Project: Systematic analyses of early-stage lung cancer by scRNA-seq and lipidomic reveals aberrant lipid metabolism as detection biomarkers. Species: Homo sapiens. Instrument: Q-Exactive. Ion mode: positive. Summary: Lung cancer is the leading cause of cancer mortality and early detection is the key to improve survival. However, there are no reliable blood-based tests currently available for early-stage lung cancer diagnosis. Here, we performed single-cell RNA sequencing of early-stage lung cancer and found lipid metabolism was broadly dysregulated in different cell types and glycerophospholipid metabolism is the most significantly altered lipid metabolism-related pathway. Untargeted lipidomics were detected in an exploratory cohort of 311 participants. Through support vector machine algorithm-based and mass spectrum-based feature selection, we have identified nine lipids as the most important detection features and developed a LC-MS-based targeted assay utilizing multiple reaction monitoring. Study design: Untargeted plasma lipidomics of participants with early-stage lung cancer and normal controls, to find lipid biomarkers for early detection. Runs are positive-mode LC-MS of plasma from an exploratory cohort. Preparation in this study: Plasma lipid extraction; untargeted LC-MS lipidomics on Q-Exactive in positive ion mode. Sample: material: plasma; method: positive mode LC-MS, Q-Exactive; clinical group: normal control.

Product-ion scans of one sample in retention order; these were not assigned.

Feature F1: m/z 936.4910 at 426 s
(184.0737; 100)|(86.0971; 25)|(936.4857; 22)|(125.0002; 14)|(91.9340; 7)|(91.9274; 7)|(185.0772; 3)|(227.2009; 3)|(198.0893; 2)

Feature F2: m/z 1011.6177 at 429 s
(1011.6183; 100)|(184.0737; 37)|(219.1751; 27)|(86.0971; 6)|(227.2005; 4)|(91.9332; 3)|(747.9069; 3)|(91.9280; 3)|(576.2315; 3)|(139.9947; 3)|(346.6749; 3)|(167.1352; 3)|(374.8777; 3)|(77.9970; 2)|(102.9747; 2)

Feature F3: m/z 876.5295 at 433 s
(184.0738; 100)|(86.0972; 20)|(876.5275; 13)|(125.0002; 10)|(91.9330; 6)|(227.2014; 2)|(91.9274; 2)

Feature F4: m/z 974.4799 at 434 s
(184.0737; 100)|(86.0972; 23)|(974.4859; 16)|(125.0004; 13)|(185.0772; 8)|(227.2014; 6)|(71.0738; 3)|(283.2634; 2)

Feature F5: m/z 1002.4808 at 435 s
(184.0737; 100)|(86.0972; 32)|(1002.4675; 29)|(125.0000; 15)|(91.9304; 12)|(198.0890; 8)|(185.0773; 4)|(219.1946; 3)|(799.7474; 3)|(233.7571; 2)|(170.7868; 2)

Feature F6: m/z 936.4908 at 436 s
(184.0738; 100)|(86.0972; 30)|(936.4901; 18)|(125.0007; 14)|(227.2012; 8)|(91.9336; 4)|(91.9282; 3)|(104.1076; 3)|(928.3307; 2)

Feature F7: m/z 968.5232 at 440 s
(184.0737; 100)|(86.0972; 25)|(968.5214; 14)|(125.0003; 14)|(227.2009; 6)|(283.2639; 6)|(932.5352; 5)|(185.0787; 4)

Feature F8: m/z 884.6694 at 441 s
(227.2008; 100)|(884.6675; 12)|(228.2042; 11)|(184.0736; 8)|(71.0863; 3)|(89.0604; 3)|(85.1018; 3)|(283.2627; 2)|(91.9335; 2)

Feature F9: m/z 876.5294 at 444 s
(184.0738; 100)|(86.0972; 16)|(876.5260; 13)|(125.0001; 9)|(227.2012; 4)

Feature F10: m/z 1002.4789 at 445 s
(184.0736; 100)|(1002.4770; 28)|(86.0973; 24)|(91.9321; 16)|(125.0004; 14)|(198.0895; 11)|(71.0736; 3)|(98.9844; 3)|(383.8691; 2)|(576.5051; 2)|(349.0126; 2)

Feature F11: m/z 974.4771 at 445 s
(184.0735; 100)|(86.0971; 21)|(974.4841; 16)|(125.0004; 13)|(91.9322; 8)|(185.0773; 8)|(227.2008; 3)|(497.7675; 2)

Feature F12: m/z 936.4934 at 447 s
(184.0738; 100)|(86.0972; 21)|(936.4922; 17)|(91.9320; 15)|(125.0000; 13)|(227.2015; 10)|(89.0604; 2)

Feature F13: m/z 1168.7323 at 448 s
(259.1696; 100)|(203.1072; 22)|(260.1728; 10)|(219.1023; 9)|(163.0393; 7)|(219.1749; 5)|(188.0839; 5)|(815.3953; 4)|(703.2727; 4)|(91.9313; 3)|(759.3373; 3)

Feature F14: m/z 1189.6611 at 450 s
(1189.6631; 100)|(91.9321; 15)|(1005.3369; 3)|(184.0743; 3)|(645.7411; 2)|(367.3140; 2)|(186.2248; 2)|(84.9219; 2)

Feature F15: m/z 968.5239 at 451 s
(184.0737; 100)|(86.0972; 20)|(968.5159; 10)|(125.0001; 9)|(185.0776; 3)|(91.9300; 3)|(227.2002; 3)

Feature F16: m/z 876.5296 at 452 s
(184.0737; 100)|(86.0971; 18)|(876.5280; 12)|(125.0002; 10)|(185.0771; 3)

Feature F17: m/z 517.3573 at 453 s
(59.0613; 100)|(251.1976; 11)|(91.9289; 7)|(140.1072; 5)|(405.3220; 5)|(363.3228; 4)

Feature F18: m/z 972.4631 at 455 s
(184.0737; 100)|(86.0972; 21)|(125.0002; 16)|(972.4647; 14)|(185.0780; 6)|(227.2004; 2)|(91.9324; 2)

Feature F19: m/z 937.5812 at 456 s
(184.0738; 100)|(937.5916; 42)|(86.0972; 23)|(125.0002; 11)|(219.1749; 11)|(259.1700; 8)|(91.9324; 8)|(185.0771; 7)|(227.2004; 3)|(91.9273; 2)

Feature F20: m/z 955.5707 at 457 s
(955.5718; 100)|(184.0737; 34)|(91.9315; 9)|(86.0971; 9)|(125.0005; 4)|(185.0781; 2)|(292.7310; 1)|(418.3808; 1)|(142.9220; 1)|(551.1850; 1)|(221.8799; 1)|(89.1152; 1)

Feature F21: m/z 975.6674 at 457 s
(184.0738; 100)|(86.0972; 25)|(125.0003; 16)|(91.9328; 8)|(185.0768; 5)|(91.9274; 4)|(227.2000; 4)|(104.1076; 3)|(748.0143; 2)|(948.3898; 2)

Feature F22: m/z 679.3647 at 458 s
(59.0613; 100)|(91.9326; 15)|(227.2011; 13)|(91.9262; 3)

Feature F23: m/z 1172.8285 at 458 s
(227.2008; 100)|(255.2320; 97)|(1172.8276; 61)|(256.2351; 10)|(228.2043; 7)|(184.0741; 6)|(95.0863; 5)|(87.0447; 3)|(99.0450; 2)

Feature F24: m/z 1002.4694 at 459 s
(184.0737; 100)|(84.9120; 98)|(86.0972; 30)|(125.0001; 16)|(86.9094; 13)|(198.0898; 8)|(185.0780; 3)|(88.1126; 3)|(91.9289; 3)|(790.2088; 3)|(632.9997; 2)|(465.3047; 2)|(706.5166; 2)|(405.2107; 2)|(104.1077; 2)|(294.9298; 2)

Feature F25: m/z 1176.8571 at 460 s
(227.2007; 100)|(255.2320; 95)|(1176.8580; 60)|(228.2048; 13)|(256.2354; 11)|(184.0732; 7)|(255.2577; 4)|(89.0604; 4)|(255.2052; 3)|(95.0861; 3)|(91.9333; 2)|(404.7332; 2)|(639.4161; 2)|(516.0868; 2)|(143.1084; 2)

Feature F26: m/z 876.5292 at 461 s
(184.0737; 100)|(86.0972; 17)|(876.5289; 14)|(125.0003; 10)|(185.0773; 3)

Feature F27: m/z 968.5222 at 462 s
(184.0737; 100)|(86.0971; 24)|(125.0004; 14)|(968.5199; 12)|(91.9296; 11)|(259.1700; 8)|(185.0772; 6)|(104.1074; 3)

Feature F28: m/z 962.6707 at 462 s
(184.0738; 100)|(962.6666; 28)|(86.0971; 25)|(91.9307; 8)|(185.0760; 7)|(125.0002; 7)|(434.7773; 5)|(506.2603; 5)|(687.2950; 5)|(66.9341; 4)|(184.8452; 4)|(123.9485; 4)|(211.8521; 4)|(159.8444; 4)

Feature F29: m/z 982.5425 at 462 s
(184.0738; 100)|(86.0972; 18)|(982.5457; 15)|(259.1696; 14)|(125.0003; 11)|(185.0766; 3)|(203.1068; 2)

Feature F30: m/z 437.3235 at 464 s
(437.3246; 100)|(102.1284; 75)|(149.0236; 12)|(91.9290; 7)|(88.1127; 3)|(80.9484; 3)|(59.0612; 2)|(89.0605; 2)|(133.0867; 2)|(60.0815; 1)|(171.0945; 1)

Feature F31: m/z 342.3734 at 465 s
(301.1417; 100)|(342.3733; 51)|(58.0661; 30)|(302.1459; 18)|(283.2636; 6)|(59.0614; 4)|(324.3615; 3)|(62.0608; 2)|(301.1064; 2)|(57.0707; 2)

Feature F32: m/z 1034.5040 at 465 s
(184.0738; 100)|(86.0972; 21)|(1034.5059; 20)|(125.0005; 12)|(91.9300; 9)

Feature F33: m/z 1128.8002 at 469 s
(227.2008; 100)|(255.2321; 94)|(1128.7998; 53)|(184.0738; 11)|(256.2354; 9)|(228.2047; 8)|(95.0867; 4)|(87.0448; 4)|(89.0607; 4)|(91.9330; 3)

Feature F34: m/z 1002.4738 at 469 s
(184.0738; 100)|(1002.4775; 36)|(86.0973; 24)|(84.9119; 19)|(91.9299; 13)|(125.0002; 13)|(86.9094; 4)|(198.0880; 3)|(71.0738; 3)|(227.2012; 3)|(185.0776; 3)|(657.5233; 2)|(212.8143; 2)

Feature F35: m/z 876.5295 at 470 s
(184.0738; 100)|(86.0972; 17)|(876.5270; 13)|(125.0003; 10)|(227.2013; 4)|(185.0774; 3)

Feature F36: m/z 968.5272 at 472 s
(184.0737; 100)|(86.0971; 22)|(125.0001; 13)|(968.5242; 11)|(185.0768; 6)

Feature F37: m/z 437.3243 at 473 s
(437.3247; 100)|(102.1283; 59)|(91.9304; 9)|(149.0237; 7)|(89.0603; 3)|(60.0817; 2)|(59.0614; 2)|(80.9484; 2)|(88.1128; 2)|(57.0708; 2)|(297.9231; 2)|(71.0864; 2)|(241.2510; 1)|(240.9346; 1)

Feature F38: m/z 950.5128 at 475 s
(184.0738; 100)|(86.0972; 29)|(950.5080; 16)|(125.0002; 14)|(91.9293; 11)|(185.0770; 4)|(706.0940; 3)|(227.2011; 3)|(914.5048; 3)|(928.6357; 3)|(104.1075; 3)|(896.7631; 3)|(198.0896; 2)|(307.0579; 2)|(323.0527; 2)

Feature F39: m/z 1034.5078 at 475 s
(184.0737; 100)|(1034.4974; 27)|(86.0972; 26)|(125.0002; 16)|(185.0768; 8)|(91.9308; 3)|(104.1078; 3)|(98.9851; 2)|(938.9494; 2)

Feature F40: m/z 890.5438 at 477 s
(184.0737; 100)|(86.0972; 18)|(890.5420; 12)|(91.9310; 10)|(227.2014; 9)|(125.0001; 8)|(185.0772; 2)|(104.1076; 2)|(89.0605; 2)
